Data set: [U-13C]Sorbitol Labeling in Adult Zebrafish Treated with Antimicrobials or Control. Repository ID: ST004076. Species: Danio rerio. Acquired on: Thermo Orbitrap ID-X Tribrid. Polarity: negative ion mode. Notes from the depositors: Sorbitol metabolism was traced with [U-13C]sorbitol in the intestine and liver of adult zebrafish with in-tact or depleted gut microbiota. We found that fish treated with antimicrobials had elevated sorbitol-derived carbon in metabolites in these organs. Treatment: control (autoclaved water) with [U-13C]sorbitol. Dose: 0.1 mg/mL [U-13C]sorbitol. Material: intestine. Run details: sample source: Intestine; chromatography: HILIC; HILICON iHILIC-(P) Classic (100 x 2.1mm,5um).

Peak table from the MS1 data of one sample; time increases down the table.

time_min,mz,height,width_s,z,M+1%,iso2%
1.53,180.033,2.3e4,4,-,-,-
1.53,215.140,8.2e3,3,-,-,-
1.54,131.071,4.3e4,17,-,-,-
1.54,201.025,1.7e4,11,-,-,-
1.54,190.054,1.1e4,4,-,-,-
1.54,189.076,5.2e3,7,-,-,-
1.54,180.030,3.0e4,7,1,6,-
1.54,161.082,8.7e3,7,-,-,-
1.54,114.936,4.0e3,13,-,-,-
1.54,277.121,3.9e3,3,-,-,-
1.54,177.040,3.4e3,5,-,-,-
1.55,158.082,5.9e3,6,-,-,-
1.55,173.045,3.4e3,12,-,-,-
1.56,174.956,3.5e4,8,-,-,-
1.56,203.093,4.7e3,2,-,-,-
1.56,128.010,3.4e3,24,-,-,-
1.57,138.019,4.0e3,16,-,-,-
1.57,99.008,3.3e3,5,-,-,-
1.58,239.130,4.6e3,3,-,-,-
1.59,123.902,2.1e4,16,-,-,-
1.59,125.900,6.0e3,4,-,-,-
1.60,121.030,4.0e3,4,-,-,-
1.62,89.024,1.1e5,43,-,-,-
1.63,83.025,9.5e3,47,-,-,-
1.64,125.900,5.6e3,12,-,-,-
1.64,175.062,3.8e3,5,-,-,-
1.64,180.034,3.5e3,8,-,-,-
1.65,261.129,3.3e3,5,-,-,-
1.66,147.030,7.8e3,15,-,-,-
1.67,88.041,5.7e3,5,-,-,-
1.67,229.157,3.4e3,7,-,-,-
1.69,112.987,3.4e3,17,-,-,-
1.70,141.020,1.1e4,16,-,-,-
1.70,127.015,6.8e3,21,-,-,-
1.71,103.040,4.6e4,18,1,2,-
1.71,87.009,9.9e3,19,-,-,-
1.72,121.029,1.0e4,23,-,-,-
1.73,175.061,2.0e4,15,-,-,-
1.73,116.072,1.1e4,29,-,-,-
1.73,132.868,3.8e3,21,-,-,-
1.74,162.982,4.5e4,50,-,-,-
1.74,185.009,1.6e4,17,1,8,-
1.74,208.976,4.1e3,11,-,-,-
1.75,180.034,4.0e3,5,-,-,-
1.75,113.061,3.7e3,2,-,-,-
1.77,73.029,3.5e4,19,-,-,-
1.79,88.040,7.2e3,27,-,-,-
1.81,99.020,5.7e3,27,-,-,-
1.81,127.001,5.3e3,15,-,-,-
1.81,135.045,4.5e3,25,-,-,-
1.81,173.424,3.6e3,10,-,-,-
1.84,134.894,3.4e3,14,-,-,-
1.86,141.014,4.2e3,5,-,-,-
1.86,82.041,3.5e3,27,-,-,-
1.87,88.041,4.3e3,11,-,-,-
1.87,185.010,3.5e3,6,-,-,-
1.88,327.233,1.2e5,6,-,-,-
1.88,279.233,6.4e4,5,-,-,-
1.88,330.252,3.4e3,10,-,-,-
1.89,554.346,8.0e4,16,1,25,-
1.89,356.171,1.8e4,6,1,12,-
1.89,580.362,1.2e4,9,-,-,-
1.89,582.377,1.2e4,16,-,-,-
1.89,578.346,1.0e4,15,1,32,-
1.89,626.346,4.0e3,9,-,-,-
1.90,127.002,3.5e3,6,-,-,-
1.92,146.966,2.7e4,4,-,-,-
1.93,143.991,1.0e4,6,-,-,-
1.93,864.575,9.1e3,20,-,-,-
1.93,68.996,5.3e3,8,-,-,-
1.94,157.051,7.7e4,9,-,-,-
1.94,76.970,1.9e4,6,-,-,-
1.94,232.978,5.8e3,9,-,-,-
1.94,174.957,5.7e3,4,-,-,-
1.94,201.125,5.4e3,8,-,-,-
1.94,101.025,4.2e3,10,-,-,-
1.94,95.980,3.7e3,7,-,-,-
1.94,844.607,3.6e3,14,1,55,-
1.95,156.991,3.5e4,42,-,-,-
1.95,172.958,2.3e4,7,-,-,-
1.95,113.061,5.6e3,11,-,-,-
1.95,173.083,5.0e3,5,-,-,-
1.95,154.998,4.7e3,3,-,-,-
1.95,105.019,3.6e3,19,-,-,-
1.95,130.957,3.5e3,8,-,-,-
1.96,78.959,4.4e4,11,-,-,-
1.96,243.011,7.7e3,6,-,-,-
1.96,185.083,5.3e3,8,-,-,-
1.96,143.021,4.9e3,7,-,-,-
1.96,116.036,3.5e3,5,-,-,-
1.96,272.097,3.4e3,7,-,-,-
1.97,96.970,9.2e4,10,-,-,-
1.97,217.003,7.6e4,15,1,5,-
1.97,112.052,1.1e4,3,-,-,-
1.97,261.127,5.3e3,14,-,-,-
1.97,193.109,5.2e3,8,-,-,-
1.97,613.302,5.1e3,10,-,-,-
1.97,174.956,5.0e3,10,-,-,-
1.97,286.177,4.4e3,19,-,-,-
1.97,232.980,4.3e3,6,-,-,-
1.97,146.046,3.7e3,21,-,-,-
1.97,842.591,3.5e3,17,-,-,-
1.97,258.000,3.3e3,9,-,-,-
1.97,818.591,1.1e4,15,1,51,-
1.97,816.576,1.0e4,11,1,42,-
1.97,531.324,6.7e3,16,-,-,-
1.97,391.162,5.4e3,15,-,-,-
1.97,468.173,5.3e3,14,-,-,-
1.97,248.081,4.4e3,13,-,-,-
1.97,102.056,3.4e3,11,-,-,-
1.98,115.040,4.4e4,5,-,-,-
1.98,121.031,1.3e4,13,-,-,-
1.98,223.019,8.2e3,8,-,-,-
1.98,147.030,7.7e3,9,-,-,-
1.98,169.017,7.1e3,21,-,-,-
1.98,865.579,6.1e3,10,1,53,-
1.98,142.051,5.5e3,14,-,-,-
1.98,263.140,5.3e3,16,-,-,-
1.98,113.000,4.8e3,10,-,-,-
1.98,199.171,4.0e3,9,-,-,-
1.98,135.971,3.9e3,16,-,-,-
1.98,221.068,3.4e3,18,-,-,-
1.98,839.563,3.4e3,5,1,77,-
1.99,270.102,4.9e4,21,1,8,-
1.99,142.020,2.5e4,16,-,-,-
1.99,169.098,1.3e4,18,-,-,-
1.99,141.020,1.2e4,9,-,-,-
1.99,243.171,1.0e4,19,-,-,-
1.99,201.025,9.6e3,21,1,23,-
1.99,166.054,7.4e3,19,-,-,-
1.99,531.319,6.3e3,18,-,-,-
1.99,247.112,5.8e3,18,-,-,-
1.99,316.187,4.4e3,18,-,-,-
1.99,116.931,4.1e3,8,-,-,-
1.99,159.067,3.4e3,7,-,-,-
1.99,123.980,3.4e3,21,-,-,-
2.00,229.157,7.0e3,10,-,-,-
2.01,156.006,4.3e3,5,-,-,-
2.01,247.113,3.6e3,7,-,-,-
2.02,157.006,5.6e3,19,-,-,-
2.02,154.998,5.5e3,7,-,-,-
2.02,105.970,4.6e3,4,-,-,-
2.03,201.124,1.3e4,11,-,-,-
2.03,87.003,4.9e3,12,-,-,-
2.03,121.040,4.7e3,4,-,-,-
2.03,172.959,4.6e3,4,-,-,-
2.03,173.083,4.5e3,4,-,-,-
2.03,547.294,3.9e3,13,-,-,-
2.03,280.238,3.7e3,5,-,-,-
2.04,156.001,2.7e4,22,-,-,-
2.04,180.033,1.7e4,11,-,-,-
2.04,242.051,8.5e3,7,-,-,-
2.04,100.934,8.2e3,10,-,-,-
2.04,102.056,7.5e3,14,-,-,-
2.04,405.178,6.2e3,10,-,-,-
2.04,300.193,5.8e3,17,-,-,-
2.04,173.424,5.0e3,4,-,-,-
2.04,99.045,3.4e3,16,-,-,-
2.05,351.220,9.6e3,20,-,-,-
2.05,277.157,6.9e3,5,-,-,-
2.05,155.006,6.7e3,8,-,-,-
2.05,205.036,5.8e3,2,-,-,-
2.05,169.018,4.0e3,5,-,-,-
2.05,211.062,3.6e3,4,-,-,-
2.05,85.999,3.5e3,12,-,-,-
2.06,231.135,1.6e4,14,-,-,-
2.06,88.004,1.1e4,22,-,-,-
2.06,277.155,1.0e4,16,-,-,-
2.06,466.330,8.8e3,16,-,-,-
2.06,525.303,8.4e3,18,-,-,-
2.06,227.201,7.1e3,30,-,-,-
2.06,531.281,5.7e3,6,-,-,-
2.06,390.294,5.3e3,22,-,-,-
2.06,109.041,3.4e3,9,-,-,-
2.07,156.998,1.8e4,21,-,-,-
2.07,774.544,1.6e4,9,1,48,-
2.07,291.156,1.3e4,11,-,-,-
2.07,121.031,1.2e4,3,-,-,-
2.07,201.026,7.2e3,5,-,-,-
2.07,100.946,6.1e3,5,-,-,-
2.07,777.563,6.0e3,9,-,-,-
2.07,340.203,4.4e3,11,-,-,-
2.07,433.236,4.2e3,14,-,-,-
2.08,514.284,3.0e4,17,1,33,-
2.08,98.949,2.0e4,4,-,-,-
2.08,272.161,9.9e3,13,-,-,-
2.08,136.991,9.6e3,22,-,-,-
2.08,462.299,7.4e3,19,-,-,-
2.08,330.203,5.2e3,8,-,-,-
2.08,116.035,5.0e3,20,-,-,-
2.08,465.199,4.8e3,11,-,-,-
2.08,117.020,7.4e3,6,-,-,-
2.08,75.009,6.1e3,6,-,-,-
2.08,240.969,5.9e3,19,-,-,-
2.08,172.987,4.3e3,7,-,-,-
2.09,143.035,3.2e4,25,-,-,-
2.09,248.973,2.8e4,19,-,-,-
2.09,256.236,2.5e4,29,-,-,-
2.09,776.559,1.0e4,9,-,-,-
2.09,154.998,5.6e3,6,-,-,-
